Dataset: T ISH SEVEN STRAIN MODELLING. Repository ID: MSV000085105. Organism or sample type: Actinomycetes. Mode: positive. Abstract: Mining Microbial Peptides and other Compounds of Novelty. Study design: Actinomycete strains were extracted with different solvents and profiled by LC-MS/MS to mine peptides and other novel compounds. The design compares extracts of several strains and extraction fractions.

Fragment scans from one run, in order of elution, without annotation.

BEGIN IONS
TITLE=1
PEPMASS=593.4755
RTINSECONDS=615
123.1157 6
197.9696 6
211.0563 6
216.0181 6
231.0143 6
282.9068 5
309.1830 5
309.2854 5
311.3000 14
312.3238 5
328.0905 5
328.2343 5
375.3982 5
409.0937 6
463.3741 5
527.3000 6
593.4752 100
END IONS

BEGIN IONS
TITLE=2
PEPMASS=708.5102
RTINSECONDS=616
439.2041 22
440.2064 5
495.2663 100
496.2707 31
497.2723 6
551.3284 94
552.3323 31
553.3348 7
607.3906 66
608.3940 24
609.3960 6
663.4519 34
664.4542 16
END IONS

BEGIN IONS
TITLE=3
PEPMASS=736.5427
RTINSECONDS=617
121.1008 6
142.9395 100
144.9262 5
160.9487 8
183.9652 6
227.1146 5
309.2793 4
311.2946 8
339.2918 5
341.1075 6
495.2788 5
496.2508 4
617.5254 13
618.5322 13
733.5744 7
END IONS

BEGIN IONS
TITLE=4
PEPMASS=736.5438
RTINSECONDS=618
122.1017 6
142.9373 100
153.1230 5
162.9504 5
183.9613 4
185.1540 8
225.1799 5
281.2447 4
299.1405 5
309.2739 10
340.2868 11
341.1096 5
484.3013 6
604.5331 5
617.5118 32
618.5139 25
733.5463 14
734.5909 13
END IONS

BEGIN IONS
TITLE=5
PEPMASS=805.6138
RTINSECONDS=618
95.0839 8
142.9432 21
164.9206 23
190.1221 5
191.0290 6
213.1463 5
216.9757 7
222.1492 6
227.1067 7
270.0491 5
308.2868 6
309.2090 6
309.2834 12
311.2825 7
323.2589 9
325.2792 7
369.2778 7
435.3045 5
467.2608 5
505.2935 5
523.3714 6
559.3942 7
564.8139 5
586.4855 5
617.4979 8
618.5269 7
635.5074 12
680.3751 5
737.4578 13
738.4521 11
801.5822 14
801.6292 12
802.3923 5
802.5922 48
803.5930 25
805.6167 100
END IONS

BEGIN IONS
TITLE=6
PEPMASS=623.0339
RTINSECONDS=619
157.0105 11
175.0614 12
176.0672 12
188.9984 13
248.9777 18
249.9810 12
269.9466 14
284.2636 12
287.9568 15
289.9148 12
290.9282 18
331.9240 11
331.9617 19
332.9567 16
351.9630 18
393.9751 48
407.2769 13
413.9773 31
415.9695 27
432.0102 11
455.9599 17
475.9752 21
476.0258 17
477.9810 51
487.0634 14
519.9806 15
534.4515 13
539.9201 15
540.0094 100
540.9732 13
556.4388 12
558.0074 71
619.5375 19
620.4994 16
621.4808 30
621.5306 14
END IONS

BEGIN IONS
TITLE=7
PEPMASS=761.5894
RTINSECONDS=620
95.0853 8
102.1303 12
142.8873 13
142.9146 11
142.9415 100
144.9440 9
153.0462 9
160.9545 15
172.9699 9
187.9799 12
234.2275 10
241.2166 8
280.9625 13
302.0332 8
307.1514 8
307.2556 9
308.2722 9
308.3133 9
309.2961 12
310.1885 11
368.2043 8
375.1229 11
479.3418 14
483.3693 9
529.3059 9
531.4707 8
553.4016 8
617.5237 62
618.5460 30
643.4848 11
643.5339 41
643.6244 25
644.5402 10
691.2626 10
758.6582 9
759.5953 25
END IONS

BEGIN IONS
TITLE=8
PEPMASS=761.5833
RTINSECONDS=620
127.0266 3
133.0907 3
142.9384 53
142.9865 4
144.9348 6
160.9565 4
168.1877 4
173.1533 3
184.1360 3
204.0580 4
266.2645 3
307.2715 3
308.3175 3
309.2578 4
310.2806 4
311.2839 3
382.3701 3
469.3115 3
479.2853 3
479.3427 6
481.3533 4
504.2932 3
617.5148 25
617.5922 5
618.5059 7
618.5432 10
618.6261 3
619.4701 3
619.5355 5
635.5327 8
643.5267 17
644.4917 4
644.5311 4
645.5221 5
759.5629 8
761.5840 100
END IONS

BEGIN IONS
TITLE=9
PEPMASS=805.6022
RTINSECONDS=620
133.0886 24
142.9398 89
148.9758 39
164.9373 30
199.1498 26
211.1679 23
240.1779 22
267.2248 22
283.1139 27
283.2625 35
284.3126 32
304.9613 29
308.3241 24
309.2957 30
311.1415 22
311.2672 35
321.1484 21
332.2443 21
372.1003 21
438.2147 28
523.4421 22
531.9064 25
591.4490 22
617.4964 31
675.0421 29
680.9738 23
737.4258 28
737.4838 37
738.4418 50
739.4903 24
801.5303 32
802.5564 100
802.6042 89
803.5690 59
803.6173 74
803.6707 33
END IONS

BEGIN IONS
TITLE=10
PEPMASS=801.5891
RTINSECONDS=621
142.9346 8
164.1140 5
191.0154 6
256.9548 5
259.1191 9
268.8208 6
283.2621 6
287.1411 7
293.2102 5
304.1218 5
307.2584 8
310.2581 5
310.2880 6
312.2793 6
322.2524 5
323.2339 5
323.2610 7
343.2207 5
349.2658 5
353.3087 6
399.1906 6
403.1993 5
491.2742 8
563.4658 11
564.0145 7
617.4860 6
633.5062 8
635.5253 5
663.5481 9
663.5839 6
664.5364 5
735.5590 5
737.4689 9
797.5671 7
799.6016 9
801.5876 100
END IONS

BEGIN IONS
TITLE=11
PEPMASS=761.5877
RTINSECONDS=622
101.0682 5
119.9585 4
142.0725 4
142.9381 45
142.9673 3
148.0019 4
160.9552 11
199.0979 4
224.0065 3
266.2714 4
272.2074 3
277.0812 5
283.1500 3
283.2676 4
309.2675 4
337.2512 4
422.2262 3
422.3014 3
442.9744 5
479.3405 7
480.3207 6
483.3570 4
531.3340 5
617.3937 5
617.5107 35
617.5939 4
618.5195 17
619.4976 5
634.5153 3
643.4739 4
643.5286 16
680.4020 4
757.5929 4
758.5557 5
759.5911 12
761.5922 100
END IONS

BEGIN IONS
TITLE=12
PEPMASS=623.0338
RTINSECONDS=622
124.9917 6
142.0104 6
270.9815 8
287.9532 7
289.9444 9
291.9468 7
292.9283 7
299.1997 7
329.9484 12
331.9594 7
349.9709 8
351.9559 23
353.9647 8
371.9617 9
373.9620 12
391.9718 7
393.9696 27
394.9630 7
413.9788 12
415.9718 13
455.9798 19
475.9819 13
477.9987 26
478.0841 7
490.4403 6
540.0093 100
540.0844 7
541.0170 11
558.0167 25
558.0853 6
559.0165 6
619.4970 7
620.4967 7
621.4111 11
621.5102 6
623.0247 81
END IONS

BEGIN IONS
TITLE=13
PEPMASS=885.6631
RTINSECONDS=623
140.0684 2
147.0779 2
167.0697 3
174.1159 2
181.1574 3
211.1298 2
213.1427 3
217.1045 2
227.1965 5
228.1971 4
241.1126 2
243.9444 3
255.2365 7
256.2431 3
257.2455 4
259.2080 2
283.2661 8
284.2367 3
284.2741 4
295.2203 3
308.2635 3
309.2701 3
311.2995 3
323.2530 5
324.2628 3
325.2643 2
427.2137 2
459.2698 3
473.1161 2
560.5314 3
569.3431 3
579.2817 2
655.4229 2
853.6942 3
882.6069 2
885.6648 100
END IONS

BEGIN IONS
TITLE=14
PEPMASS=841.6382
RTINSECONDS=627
125.0960 1
157.9920 1
175.1469 1
183.0945 1
185.8843 1
227.2001 2
255.2320 3
256.2344 4
283.2665 5
284.2633 4
285.2661 1
286.2866 1
287.1392 1
307.2661 2
309.2755 1
311.2925 3
312.3021 2
313.3031 1
321.2171 1
365.2653 1
407.1273 1
547.3090 1
557.3655 1
569.2988 1
585.4160 1
591.3356 1
607.4698 1
635.5286 1
643.5214 1
694.4080 1
719.5669 1
837.6479 1
838.6413 1
838.6954 1
839.6389 1
841.6352 100
END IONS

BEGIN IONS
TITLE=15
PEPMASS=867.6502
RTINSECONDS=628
111.1224 1
137.1301 1
159.1186 1
201.1627 1
229.1101 1
230.0793 1
247.2371 1
252.1590 1
255.2309 8
256.2322 3
257.2393 2
259.2019 1
277.9057 1
281.2453 2
282.2528 1
283.2578 2
284.2654 2
287.1431 1
303.2310 3
304.2313 2
309.2769 7
310.2851 2
311.2916 3
312.2840 1
496.0161 1
533.0085 1
612.4646 1
616.3256 1
643.5239 1
644.5069 1
650.3967 1
650.5609 1
662.5444 1
746.6104 1
865.6094 1
867.6517 100
END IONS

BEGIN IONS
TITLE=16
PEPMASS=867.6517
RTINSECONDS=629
148.0190 1
149.9850 1
150.1307 1
158.9622 1
159.1091 1
201.1703 1
215.0401 1
215.1036 1
215.1761 1
233.2184 1
255.1159 1
255.1392 1
255.2316 4
256.2360 4
273.1322 1
273.1870 1
281.2442 3
282.2538 1
283.2646 1
284.2733 1
285.2725 1
299.2586 1
301.2117 1
303.2263 1
309.2823 2
310.2870 5
311.2907 3
312.2995 1
428.9061 1
428.9985 1
611.4155 2
613.4120 1
860.4381 1
863.6209 1
864.6028 1
867.6548 100
END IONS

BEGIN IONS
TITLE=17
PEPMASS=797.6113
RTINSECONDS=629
164.0311 1
164.9204 1
176.0662 1
181.9989 1
191.1811 1
204.0657 1
213.1494 1
216.9142 1
221.2102 1
230.1272 1
255.2302 2
256.2445 2
268.1253 1
271.1438 1
283.2604 2
285.2744 1
291.1161 1
303.2341 1
307.2648 1
322.2538 1
326.2825 1
333.2502 1
379.2907 1
381.2264 1
438.2040 1
447.1996 1
661.5262 1
662.5515 1
763.6194 1
767.4999 1
778.5774 1
794.6178 1
795.3054 1
795.5845 1
795.6428 1
797.6100 100
END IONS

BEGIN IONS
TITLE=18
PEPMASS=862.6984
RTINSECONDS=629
253.2069 4
255.2302 100
256.2381 15
281.2462 25
282.2496 11
283.2623 36
284.2658 5
309.2794 99
310.2794 16
862.6912 4
END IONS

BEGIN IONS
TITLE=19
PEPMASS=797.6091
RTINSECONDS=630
164.9158 1
255.2349 1
256.2343 2
283.2661 2
284.2657 1
795.6413 1
797.6107 100
END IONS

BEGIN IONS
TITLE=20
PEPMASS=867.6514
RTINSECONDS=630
113.0604 1
162.0467 1
165.9270 1
199.1745 1
226.9953 1
254.9063 1
255.2281 3
256.2296 3
281.2398 2
282.2533 1
282.9767 1
283.2595 2
284.2693 1
285.1314 1
286.0454 1
290.1005 1
291.2629 1
303.2264 1
309.2763 4
310.2839 2
311.2809 2
338.2663 1
340.2037 1
355.2014 1
457.1579 1
503.3077 1
563.4755 1
564.4566 1
611.4016 1
628.4008 1
653.9261 1
797.6005 1
841.5529 1
863.7468 1
865.6669 1
867.6501 100
END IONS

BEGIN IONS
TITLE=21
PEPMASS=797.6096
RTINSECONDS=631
227.1985 1
228.2043 1
255.2291 1
256.2359 2
283.2601 2
284.2667 1
661.5411 1
793.6060 1
794.6389 1
795.6369 1
797.6102 100
END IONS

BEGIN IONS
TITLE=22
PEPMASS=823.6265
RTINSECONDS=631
129.1175 1
169.1247 1
223.1313 1
227.2039 2
255.2292 3
256.2387 1
272.0924 1
282.2490 1
283.2637 3
284.2616 1
303.2296 2
307.2379 1
309.2807 5
310.2760 3
311.2919 4
312.2993 1
314.0958 1
330.2479 1
338.3137 1
342.2581 1
345.2008 1
389.1737 1
438.4444 2
545.9622 1
567.3763 3
568.3865 1
589.5015 1
615.3181 1
623.4295 1
663.3651 1
820.5568 1
820.6448 2
820.9950 2
821.6147 4
821.6909 11
823.6260 100
END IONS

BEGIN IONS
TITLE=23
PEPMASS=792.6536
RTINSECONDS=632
99.0831 8
106.9366 7
161.1325 6
169.0514 6
179.1400 7
222.9802 6
227.1380 18
227.1999 48
228.2032 10
241.1063 6
245.1788 8
255.2334 100
256.2346 40
272.2252 7
283.2114 9
283.2637 99
284.2667 11
297.2632 9
301.2186 8
309.2058 7
309.2834 12
311.2932 79
312.2986 26
315.1929 6
324.2721 7
409.1403 6
420.1682 9
457.0138 8
493.0191 8
601.3616 7
646.5571 19
647.3873 6
679.3521 10
737.4578 9
789.5356 15
789.6384 9
END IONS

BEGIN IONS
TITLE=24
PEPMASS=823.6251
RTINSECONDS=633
255.2325 2
256.2332 1
281.2520 1
282.2570 1
283.2621 1
284.2671 1
303.2358 1
309.2763 2
310.2843 2
311.2943 1
437.4354 1
821.4445 1
821.5812 1
821.6903 5
823.6324 100
END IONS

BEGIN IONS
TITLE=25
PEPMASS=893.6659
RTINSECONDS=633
142.9382 4
145.1250 6
200.0845 6
212.0576 4
254.1735 5
256.1993 4
258.0984 5
280.2477 4
281.1613 5
281.2444 8
282.2537 5
283.2736 7
303.1795 4
308.2599 5
309.2296 5
309.2949 7
310.2819 4
317.2722 4
377.3047 4
379.1896 4
396.3327 5
399.0200 4
461.3289 6
467.3007 5
587.3984 4
611.4280 5
635.3203 4
664.6218 5
665.5571 6
682.6262 4
766.5396 4
811.3489 4
823.6481 11
824.6575 6
854.9328 5
893.6686 100
END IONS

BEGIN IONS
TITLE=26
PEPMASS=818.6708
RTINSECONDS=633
95.0862 5
142.9335 5
152.1001 4
183.1256 5
226.0158 4
255.2278 80
255.2637 30
256.1752 9
256.2343 24
258.0574 5
258.2093 4
278.2250 4
281.1617 5
281.1908 5
281.2469 44
281.2899 8
282.2224 5
282.2580 19
282.2911 5
283.2586 45
284.2747 9
284.3055 6
299.2750 5
307.2634 6
309.2754 100
310.2782 25
311.2951 6
365.3206 5
371.1784 4
461.1970 4
END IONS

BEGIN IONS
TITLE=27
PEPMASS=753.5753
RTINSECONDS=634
142.9110 25
142.9494 36
185.0608 25
209.1410 28
226.9725 18
255.2426 33
256.2299 48
256.2552 50
257.1576 19
257.2451 36
267.1302 23
282.1466 19
283.2661 77
283.2915 100
283.3306 21
284.2498 27
284.2762 39
286.3216 26
311.2172 26
339.3808 19
373.1072 19
525.1628 21
529.3693 19
615.5476 30
631.5280 23
632.4962 18
632.5468 20
650.4891 20
687.5088 18
719.6108 22
749.6320 21
750.4446 31
750.7076 22
751.5591 31
751.6777 53
END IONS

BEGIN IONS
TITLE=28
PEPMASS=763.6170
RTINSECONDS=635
101.0864 8
142.8981 8
142.9409 64
149.0394 8
164.9000 9
176.0624 10
177.0356 8
215.0987 10
226.9602 6
243.2047 6
274.2595 7
283.1475 8
283.2573 12
283.3086 7
301.1194 7
309.2262 8
309.2585 8
309.2929 16
310.2874 8
311.2984 24
330.1327 8
479.3184 8
479.3482 8
479.3941 15
480.3402 7
617.5054 21
619.5256 7
629.4136 8
643.5014 15
643.5420 15
694.5963 10
695.6102 14
738.5410 8
761.5359 8
761.5880 26
763.6117 100
END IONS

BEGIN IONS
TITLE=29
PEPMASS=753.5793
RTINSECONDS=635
142.9419 91
255.2327 59
256.2401 90
283.2616 83
284.2563 87
284.2853 50
615.4973 84
616.5223 53
751.6185 100
END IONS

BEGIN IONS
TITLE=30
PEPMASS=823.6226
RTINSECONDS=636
142.9362 26
147.1223 20
163.1143 14
175.0884 16
175.1116 17
176.0631 15
185.1020 17
199.1468 14
224.1291 16
227.1290 17
231.0768 24
281.2493 20
282.2531 22
283.2705 21
297.1039 17
300.2981 15
303.2367 27
309.2982 15
310.1995 15
311.3129 16
323.2401 15
323.2726 17
341.1824 19
355.2103 20
369.2575 15
403.1842 14
484.1880 16
493.0204 14
515.2546 18
570.9693 21
590.4948 24
701.5688 15
753.5211 16
753.5930 15
821.5727 16
821.6909 100
END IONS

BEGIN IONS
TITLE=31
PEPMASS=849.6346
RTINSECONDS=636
107.9719 3
109.1087 2
158.9630 1
199.1333 2
216.9082 2
219.1378 1
225.2086 2
229.0530 2
253.2279 2
275.1192 2
281.2407 3
282.2605 1
283.2318 2
283.2674 2
299.2947 2
309.2819 3
310.2903 3
312.0250 1
312.2876 2
313.2990 2
323.1774 1
323.2641 2
325.2633 1
330.8380 1
361.1328 2
389.1551 2
392.7638 1
410.2530 2
457.2812 1
589.5023 2
665.5377 1
707.4128 2
779.6046 1
821.5636 2
847.5874 1
849.6331 100
END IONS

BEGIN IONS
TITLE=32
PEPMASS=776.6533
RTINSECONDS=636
106.9680 11
115.0816 12
134.9994 10
142.9402 12
167.0551 11
173.1261 10
178.1138 12
201.1758 8
249.1497 9
255.2353 76
256.2410 27
281.2430 37
282.2531 18
283.2650 93
284.2743 19
287.1555 15
309.2821 100
310.2929 18
311.3076 16
327.2895 10
333.1876 9
337.3103 13
367.1913 10
367.3602 9
483.3089 8
491.0822 9
507.1741 10
523.3757 9
539.4111 8
545.3409 9
631.5027 12
638.5634 10
675.5128 11
712.5869 10
774.5328 14
774.6042 11
END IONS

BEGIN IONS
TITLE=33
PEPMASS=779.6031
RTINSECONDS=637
255.2368 2
256.2366 1
283.2663 1
284.2684 1
303.2267 1
309.2751 2
310.2846 2
311.2925 2
551.3846 1
561.3240 1
775.5579 1
775.6048 1
776.5643 1
777.5984 1
779.5998 100
END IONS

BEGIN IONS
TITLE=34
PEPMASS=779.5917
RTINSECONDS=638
158.9294 1
177.1171 1
210.9929 1
237.0295 1
255.1708 2
255.2123 1
255.2455 2
256.1793 1
256.2322 2
282.1891 2
282.2385 2
283.2603 2
284.2632 1
303.2311 2
309.2408 1
309.2689 1
309.3127 1
310.2719 3
310.2979 1
401.3168 1
419.2953 1
491.9986 1
559.0612 1
559.5582 1
595.4628 1
608.3298 1
615.5224 1
641.5366 1
696.5368 1
752.1031 1
777.3069 1
777.4867 2
777.5483 1
777.5824 1
779.5841 100
END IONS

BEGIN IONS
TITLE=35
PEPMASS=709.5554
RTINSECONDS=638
189.0495 42
237.0053 69
255.1800 68
256.1982 45
260.0809 55
268.1960 55
273.2397 49
283.2491 100
283.3461 49
284.2303 74
285.2191 48
287.0541 41
289.9457 42
309.2853 66
312.2520 44
343.1855 61
361.3060 46
437.3167 42
439.1548 43
439.2403 60
480.3103 46
495.1877 57
495.2692 42
495.3376 80
496.1596 44
552.2753 69
607.3461 45
607.4319 59
607.5845 54
608.3066 43
663.4254 67
706.6364 42
707.4190 53
707.4876 62
707.5638 63
707.7459 53
END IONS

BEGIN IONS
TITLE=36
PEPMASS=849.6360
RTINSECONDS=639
165.1373 4
226.9437 5
236.0277 4
269.2594 6
273.2708 3
275.1138 3
281.0663 3
281.2772 3
281.3077 3
282.2425 5
282.3094 4
283.2665 3
283.2947 3
283.3561 4
288.1526 3
294.9735 3
303.1249 3
305.2486 3
309.2742 8
309.3025 9
310.2896 6
311.3028 5
312.3526 3
322.3407 3
323.2776 5
362.3471 3
390.9842 3
391.2024 3
415.1475 4
430.2175 3
646.9565 3
779.7762 3
781.5809 4
811.4605 3
847.6960 4
849.6418 100
END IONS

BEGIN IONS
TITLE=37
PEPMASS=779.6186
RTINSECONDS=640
134.0206 33
134.1218 25
166.1658 37
168.0757 37
193.1129 30
231.0822 24
257.2430 25
269.2486 27
282.2583 23
282.3004 25
283.2411 32
309.2809 100
310.2385 28
310.2807 28
310.3402 30
311.3178 32
323.1349 33
331.1914 31
337.3181 27
361.0736 30
367.2726 29
368.1933 26
548.3565 25
549.3913 24
599.4427 25
615.3699 35
623.4249 33
628.5307 24
645.5681 23
649.3179 40
657.6014 33
687.5855 24
747.5563 24
775.6476 27
777.5598 24
777.6399 35
END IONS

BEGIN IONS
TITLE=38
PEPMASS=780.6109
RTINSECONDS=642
133.1157 60
157.0555 63
171.1554 44
189.1826 59
211.0912 73
239.0797 44
277.1506 50
281.2168 74
282.1294 51
306.2376 71
309.2644 100
309.3195 69
311.2405 49
311.2645 45
311.2871 44
331.1881 51
338.1829 55
368.2352 47
371.1843 45
385.2044 47
390.3635 47
419.0510 60
426.2318 57
456.2304 52
493.4602 53
528.3889 47
541.5875 70
561.3211 47
614.3340 57
702.5584 66
777.6075 60
END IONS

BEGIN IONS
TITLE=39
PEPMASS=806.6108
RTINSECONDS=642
99.0490 98
100.1316 60
120.9753 59
144.9267 96
220.9887 59
225.1287 78
254.2428 57
255.2410 69
281.2423 81
283.1624 71
283.2637 79
284.3218 55
297.2671 52
307.2957 100
309.1937 83
309.2350 68
309.2664 98
309.2931 82
310.2739 52
311.2623 76
334.1473 56
359.1866 60
410.2946 60
461.3027 59
463.2224 67
521.3448 82
523.4476 59
567.4495 74
617.4788 73
627.4753 55
636.4084 52
736.5369 65
769.0170 69
776.0174 85
END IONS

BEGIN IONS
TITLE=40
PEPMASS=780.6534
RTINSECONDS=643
142.9011 48
169.0352 44
215.1136 45
226.9344 46
259.0796 69
267.1338 42
283.3189 48
309.2838 100
404.9872 69
415.2460 46
425.2301 38
437.2977 45
485.3694 41
496.3625 51
522.2906 54
526.3640 59
526.4539 50
526.6069 40
528.9277 41
573.3110 41
645.6248 46
659.5402 70
723.5735 41
755.6015 38
778.4742 45
778.5957 42
778.6990 41
END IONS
